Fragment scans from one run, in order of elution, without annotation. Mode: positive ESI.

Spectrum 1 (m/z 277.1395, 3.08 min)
m/z	80.951	99.988	107.089	152.944	152.993	154.075	172.968	176.972	189.012	198.998	199.107	203.005	206.984	214.940	219.155	228.111	229.993	240.890	252.969	253.036	275.276	277.142
Height	6	5	6	5	8	5	8	6	7	8	7	6	7	6	8	8	5	5	6	8	100	41

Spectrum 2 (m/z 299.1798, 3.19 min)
m/z	79.021	169.156	180.952	194.967	195.003	240.233	247.057	255.058	257.251	262.175	282.234	285.207	299.181
Height	9	7	5	9	14	17	10	9	19	8	12	7	100

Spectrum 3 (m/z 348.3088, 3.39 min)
m/z	99.986	111.079	136.975	161.096	172.995	216.979	229.008	256.204	256.263	257.257	266.918	268.260	271.079	292.862	295.116	300.146	300.292	304.265	324.954	326.986	334.118	348.308
Height	4	3	4	5	6	4	5	3	24	3	6	3	3	4	3	3	6	4	3	6	5	100

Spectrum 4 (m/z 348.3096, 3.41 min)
m/z	86.058	113.057	122.057	136.974	160.038	172.991	182.034	187.011	247.081	256.258	257.268	268.003	274.996	287.203	290.041	300.291	313.932	317.978	326.980	334.158	339.227	348.311
Height	10	7	11	8	11	8	10	8	10	10	10	8	8	10	9	23	9	12	17	12	9	100

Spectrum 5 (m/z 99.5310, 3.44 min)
m/z	79.015	86.002	95.008	96.010	97.007
Height	13	48	100	66	20

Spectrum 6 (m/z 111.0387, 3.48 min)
m/z	79.016	87.004	89.012	96.009	97.008	98.131	99.012	108.015	109.029
Height	18	25	6	100	10	6	20	11	6

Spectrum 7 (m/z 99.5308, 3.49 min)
m/z	87.004	90.949	96.013
Height	100	26	31

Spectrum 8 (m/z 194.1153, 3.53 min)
m/z	116.964	117.073	133.967	135.045	135.072	147.009	150.921	150.948	152.947	161.983	164.993	167.020	168.961	169.940	177.025	178.136	183.064	188.967	190.952	194.116
Height	10	11	10	22	16	8	10	11	15	16	5	14	10	8	18	11	8	11	11	100

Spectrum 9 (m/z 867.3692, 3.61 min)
m/z	132.088	151.076	155.077	189.166	269.165	453.167	454.169	455.136	491.219	508.327	527.578	567.172	595.821	603.536	604.535	605.543	661.090	733.203	740.382	824.766	860.449	864.449
Height	3	3	3	3	3	100	35	6	3	3	3	3	3	10	5	6	3	3	4	3	3	3

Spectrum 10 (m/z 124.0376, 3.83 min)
m/z	79.020	80.049	83.058	88.014	99.947	109.038	111.041	113.959	124.037
Height	10	10	10	6	14	8	10	7	100

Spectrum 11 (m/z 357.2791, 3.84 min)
m/z	125.028	131.021	145.104	161.130	175.150	185.135	189.163	203.178	206.146	215.177	218.048	225.162	247.165	256.033	261.184	266.865	266.983	275.204	281.014	310.099	310.967	357.274
Height	15	12	13	12	13	15	15	16	13	22	14	21	18	18	22	13	16	13	14	18	12	100

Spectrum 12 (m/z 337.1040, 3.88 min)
m/z	123.120	143.138	161.001	181.053	188.923	191.995	199.000	202.845	213.149	214.984	217.037	232.916	250.942	256.984	264.967	272.877	273.996	278.808	295.056	326.099	335.226	337.102
Height	5	6	12	6	7	8	8	9	6	7	5	9	13	8	6	9	6	9	7	7	9	100

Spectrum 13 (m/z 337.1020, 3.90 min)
m/z	98.055	133.065	152.078	154.943	159.014	179.024	192.961	197.969	211.008	213.989	215.980	217.003	240.008	247.093	249.133	256.983	275.998	297.137	335.137	335.200	335.230	337.104
Height	10	14	8	8	9	14	14	9	8	14	15	7	9	15	13	8	8	17	12	8	12	100

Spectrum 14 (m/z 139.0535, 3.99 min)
m/z	74.932	79.021	97.987	104.014	106.998	116.005	117.002	117.956	125.008
Height	10	100	6	12	10	41	11	5	55

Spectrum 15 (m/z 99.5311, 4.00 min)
m/z	82.063	86.006	87.004	88.001	96.009	97.016	98.018
Height	20	61	41	21	100	21	25

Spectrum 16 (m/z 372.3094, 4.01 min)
m/z	85.027	105.043	130.079	164.975	176.894	184.072	192.938	211.204	250.934	250.968	251.985	266.023	277.154	282.249	297.096	307.115	310.977	329.161	330.814	333.302	342.946	372.314
Height	59	9	9	10	7	10	9	14	15	8	9	13	14	9	11	8	14	13	10	8	13	100

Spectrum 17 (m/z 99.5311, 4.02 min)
m/z	87.004	95.006	96.011	97.028
Height	98	100	41	46

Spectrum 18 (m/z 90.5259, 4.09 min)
m/z	79.017	87.004	88.023
Height	23	45	100

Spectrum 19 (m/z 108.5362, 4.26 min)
m/z	89.510	96.012	97.514	98.513	98.841	105.497	106.515
Height	11	19	50	100	7	24	26

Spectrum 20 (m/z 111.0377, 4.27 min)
m/z	77.999	79.022	83.051	87.003	87.052	88.025	96.008	99.012	106.013	108.016
Height	12	21	12	100	14	27	36	7	21	11

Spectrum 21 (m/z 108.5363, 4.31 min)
m/z	88.510	96.007	97.514	98.511	104.018	105.496	106.516
Height	10	13	53	100	12	16	26

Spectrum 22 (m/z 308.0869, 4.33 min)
m/z	134.977	136.980	152.942	153.093	154.981	168.065	188.875	188.968	197.044	204.834	233.002	248.965	256.097	274.093	285.029	285.071	286.067	292.110	303.056	303.087	304.079	308.083
Height	10	12	10	9	19	10	9	31	11	11	12	28	15	33	13	100	10	9	13	19	16	18

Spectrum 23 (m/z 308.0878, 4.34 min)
m/z	96.048	129.075	154.974	184.992	185.041	188.967	203.007	214.986	230.963	232.997	248.970	249.043	256.088	259.954	265.078	266.981	285.072	286.066	295.992	303.077	304.087	308.090
Height	11	9	12	8	11	13	11	25	10	14	24	10	10	10	10	11	100	14	8	30	13	36

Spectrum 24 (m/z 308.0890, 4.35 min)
m/z	103.036	121.029	125.016	136.975	172.994	233.003	247.040	248.978	250.975	251.946	254.083	266.964	267.059	270.895	274.092	285.073	286.075	292.119	303.083	304.095	305.079	308.090
Height	5	5	6	12	7	7	6	6	6	5	8	5	16	6	6	100	13	8	23	7	15	23

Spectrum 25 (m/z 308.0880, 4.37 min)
m/z	109.098	121.014	136.978	153.043	154.985	155.967	172.994	191.182	210.041	230.956	232.995	246.099	248.965	274.036	274.077	277.921	285.072	286.075	299.174	303.083	304.087	308.087
Height	9	9	21	10	26	9	10	11	8	12	16	10	12	9	8	8	100	15	9	24	24	22

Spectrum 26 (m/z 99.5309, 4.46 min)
m/z	77.999	87.003	88.009	95.961	96.010	96.111	97.993
Height	19	100	17	23	44	8	24

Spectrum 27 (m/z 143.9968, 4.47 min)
m/z	79.018	87.049	88.024	100.032	111.039	131.004	132.959
Height	100	33	83	27	83	33	35

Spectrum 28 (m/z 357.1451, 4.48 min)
m/z	96.018	132.977	164.921	205.037	205.994	206.865	220.931	250.963	271.168	272.845	273.131	280.013	296.871	309.052	314.984	321.104	332.303	333.146	350.310	351.143	355.291	357.146
Height	9	8	10	7	9	8	24	5	8	7	8	6	8	7	9	4	8	7	9	11	12	100

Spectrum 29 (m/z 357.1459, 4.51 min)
m/z	136.919	151.099	154.988	162.990	218.981	225.099	238.018	256.986	277.343	296.297	296.876	298.077	313.114	315.930	317.104	331.201	333.174	338.225	339.085	355.159	355.277	357.147
Height	9	12	15	8	12	11	8	8	11	8	14	9	11	11	8	9	9	10	12	8	14	100

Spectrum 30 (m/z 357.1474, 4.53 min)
m/z	116.965	121.103	140.989	163.070	214.250	215.986	222.003	246.952	275.965	278.003	281.001	312.098	322.268	337.713	343.102	346.094	347.207	349.161	351.059	355.071	355.274	357.146
Height	7	7	5	9	6	6	7	8	6	6	8	9	6	7	10	8	8	6	6	6	6	100

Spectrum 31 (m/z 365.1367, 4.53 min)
m/z	158.966	166.970	167.984	169.086	194.982	213.044	246.951	268.959	270.197	279.988	292.230	292.829	293.062	296.947	316.971	320.991	322.008	329.094	346.918	349.213	365.136
Height	11	6	8	6	5	8	11	5	11	5	4	6	6	12	5	10	9	9	6	7	100

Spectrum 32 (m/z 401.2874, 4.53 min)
m/z	103.048	135.004	170.112	196.898	197.010	291.007	296.293	300.952	316.841	325.131	331.022	335.162	339.207	343.139	343.193	351.909	353.082	357.231	358.148	383.174	399.198	401.287
Height	5	7	6	5	5	7	4	7	4	5	5	5	6	4	5	5	5	5	20	5	5	100

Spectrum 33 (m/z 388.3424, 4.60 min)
m/z	129.092	133.063	136.976	152.984	177.023	210.032	258.900	258.984	266.981	267.251	282.133	304.056	311.189	311.983	315.130	327.943	345.076	357.045	364.152	368.131	386.119	388.345
Height	100	9	16	9	14	15	9	9	9	11	10	12	11	14	16	10	12	10	14	10	9	34

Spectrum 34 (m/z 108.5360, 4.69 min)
m/z	86.005	87.005	95.087	95.922	107.026
Height	100	80	13	16	52

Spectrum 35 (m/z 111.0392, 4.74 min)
m/z	77.993	78.015	79.016	87.004	87.098	95.960	96.010	96.100	97.029	99.015	99.977
Height	16	21	17	97	11	20	100	22	18	25	15

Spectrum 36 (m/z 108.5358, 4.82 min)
m/z	76.996	77.996	80.995	86.006	87.005	95.012	96.004	97.988	98.988	105.014
Height	73	59	83	66	80	100	80	83	54	95

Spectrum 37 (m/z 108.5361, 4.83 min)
m/z	87.003	89.012	96.010	107.022
Height	76	100	80	76

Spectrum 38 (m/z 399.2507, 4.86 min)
m/z	85.028	116.922	124.082	124.997	134.025	191.997	197.008	199.070	200.081	224.026	254.046	272.120	283.173	283.256	299.160	300.160	301.166	316.935	331.207	342.045	357.150	399.255
Height	100	23	27	21	26	24	21	87	24	21	29	26	25	49	87	32	25	28	22	29	70	89

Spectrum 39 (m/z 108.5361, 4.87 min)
m/z	87.003	90.525	96.514	97.514	98.511	99.946	104.539	106.519
Height	16	12	10	30	100	9	10	29

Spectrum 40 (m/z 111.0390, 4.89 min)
m/z	78.002	82.996	87.005	88.004	91.892	96.009	96.125	97.010	97.027	99.014	99.951	100.013	100.057	100.945	109.018
Height	9	11	100	10	12	84	8	9	13	88	8	4	4	12	13

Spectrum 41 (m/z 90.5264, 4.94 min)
m/z	79.019	87.002	88.023
Height	57	26	100

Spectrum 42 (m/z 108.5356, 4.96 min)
m/z	76.997	79.018	86.005	87.004	98.013	98.968	100.023
Height	45	47	55	100	43	25	30

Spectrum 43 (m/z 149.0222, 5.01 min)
m/z	102.004	116.001	121.026	122.031	126.974	128.013	129.020	130.968	133.078	149.021
Height	16	11	18	7	5	11	18	16	11	100

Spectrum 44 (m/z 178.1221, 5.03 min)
m/z	83.087	98.973	101.001	101.081	119.048	135.928	144.081	170.954	178.120
Height	10	9	8	12	18	14	12	5	100

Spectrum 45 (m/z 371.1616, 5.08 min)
m/z	86.095	128.892	150.136	171.171	180.981	190.967	192.912	197.083	213.058	237.022	312.151	335.052	346.098	346.208	368.784	369.108	369.201	371.162
Height	6	9	7	8	9	4	6	6	7	7	5	4	7	6	6	12	3	100

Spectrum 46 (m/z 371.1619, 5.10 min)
m/z	82.072	136.972	153.032	154.940	162.949	205.001	212.948	215.256	227.969	266.913	278.048	282.029	294.985	329.203	330.982	338.108	342.860	365.651	369.111	369.154	369.299	371.162
Height	10	10	8	11	12	7	7	6	7	8	7	9	6	9	6	8	7	6	6	15	15	100

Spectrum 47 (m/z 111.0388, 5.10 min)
m/z	87.004	88.022	96.009	97.013	97.028	97.899	98.987	99.012	99.949	100.852	108.956	109.024
Height	53	10	95	9	26	13	14	100	6	8	10	10

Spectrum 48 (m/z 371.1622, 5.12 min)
m/z	80.908	81.071	151.081	176.988	178.888	197.097	203.004	214.053	245.230	254.081	259.936	283.260	329.211	329.248	342.035	342.192	342.320	365.141	368.857	371.163
Height	7	7	9	6	7	10	13	9	4	6	8	8	10	7	8	4	6	6	8	100

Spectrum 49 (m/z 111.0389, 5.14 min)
m/z	77.998	86.982	87.003	88.028	89.013	96.009	97.010	97.027	97.999	99.012	101.031	109.021	111.040
Height	24	9	74	9	6	100	20	10	11	13	10	16	8

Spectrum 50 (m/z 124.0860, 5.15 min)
m/z	113.961	124.086
Height	9	100

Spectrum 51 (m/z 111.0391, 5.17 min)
m/z	78.002	79.016	87.003	88.005	88.022	96.009	97.001	97.028	99.013	99.946	100.035	105.015
Height	29	31	100	22	45	86	20	23	99	11	22	20

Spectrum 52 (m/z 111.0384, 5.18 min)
m/z	78.002	79.024	87.004	88.016	96.009	97.009	98.955	99.012	105.011	106.015	107.023
Height	26	12	100	17	92	11	13	57	11	22	15

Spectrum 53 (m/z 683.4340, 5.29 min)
m/z	89.045	125.004	127.087	184.105	199.079	239.117	251.176	259.104	294.880	386.853	516.146	519.139	570.946	584.112	586.516	601.226	635.851	636.111	640.698	643.754	681.083	683.436
Height	6	5	4	4	4	4	4	4	4	4	4	5	4	4	5	5	7	4	4	4	7	100

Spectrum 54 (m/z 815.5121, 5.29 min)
m/z	130.051	184.073	208.006	260.039	341.306	553.345	562.131	627.529	628.544	629.544	630.550	652.079	694.387	725.990	729.396	749.965	774.869	775.204	788.721	812.572	813.668	815.517
Height	3	23	5	3	9	3	4	12	12	10	4	3	3	4	4	4	3	3	3	6	5	100

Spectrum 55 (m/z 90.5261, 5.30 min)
m/z	79.019	80.013	87.001	88.023
Height	69	9	19	100

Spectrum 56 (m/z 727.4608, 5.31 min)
m/z	124.999	184.072	226.136	242.014	314.272	320.374	364.262	379.772	408.105	420.029	421.112	428.225	447.175	481.201	508.965	611.453	641.343	666.105	680.701	709.430	724.509	727.459
Height	2	7	3	2	3	3	3	2	3	3	2	4	3	3	4	2	6	3	3	3	5	100

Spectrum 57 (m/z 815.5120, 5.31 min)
m/z	184.072	207.993	297.091	305.182	342.310	534.119	571.991	627.527	627.612	628.540	629.546	630.543	631.567	633.571	634.592	653.690	720.315	812.546	812.627	813.539	813.667	815.514
Height	32	8	3	5	6	5	5	9	4	7	11	7	4	7	3	4	4	5	6	5	6	100

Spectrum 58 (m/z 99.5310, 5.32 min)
m/z	74.939	87.003	88.023	95.011	96.008	96.075
Height	15	46	8	23	100	7

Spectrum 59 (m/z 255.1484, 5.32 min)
m/z	80.949	83.086	105.067	120.084	120.979	121.083	133.072	137.129	154.940	177.003	190.042	196.092	217.105	219.007	225.095	230.982	237.012	239.062	240.121	245.890	248.920	255.149
Height	12	7	16	21	15	15	11	18	7	10	9	10	10	9	11	13	19	7	11	11	10	100

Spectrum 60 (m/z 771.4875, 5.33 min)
m/z	85.094	124.084	134.093	184.078	294.324	341.258	341.308	534.694	551.012	627.528	629.538	629.758	661.547	670.461	685.374	689.391	700.414	767.516	768.491	768.561	769.552	771.490
Height	2	2	2	4	3	2	4	2	2	9	2	3	3	2	2	2	2	2	4	10	5	100

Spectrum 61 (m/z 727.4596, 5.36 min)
m/z	79.056	87.045	131.040	132.041	133.081	184.072	253.944	265.021	271.150	338.288	361.265	456.874	465.209	486.304	518.628	539.844	563.630	587.449	655.389	684.827	695.997	727.463
Height	3	2	4	2	3	4	3	3	3	3	7	2	3	3	3	3	3	3	3	3	2	100

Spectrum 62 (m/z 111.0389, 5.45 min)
m/z	87.003	88.002	88.024	90.005	96.010	97.009	99.013	105.016	106.012	108.020	108.958
Height	100	13	10	8	81	23	41	11	10	5	5

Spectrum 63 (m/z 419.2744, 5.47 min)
m/z	86.083	173.005	176.021	208.106	215.054	228.992	260.057	283.263	308.907	331.210	339.219	359.169	366.707	370.919	375.239	380.775	382.247	389.052	391.203	406.949	416.749	419.274
Height	4	4	4	4	4	5	5	4	6	11	5	8	4	4	4	4	4	4	4	4	5	100

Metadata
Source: Mus musculus
Mass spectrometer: maXis
Preparation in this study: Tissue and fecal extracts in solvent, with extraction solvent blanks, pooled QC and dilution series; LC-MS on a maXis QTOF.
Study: CalTech murine model autism study
Keywords: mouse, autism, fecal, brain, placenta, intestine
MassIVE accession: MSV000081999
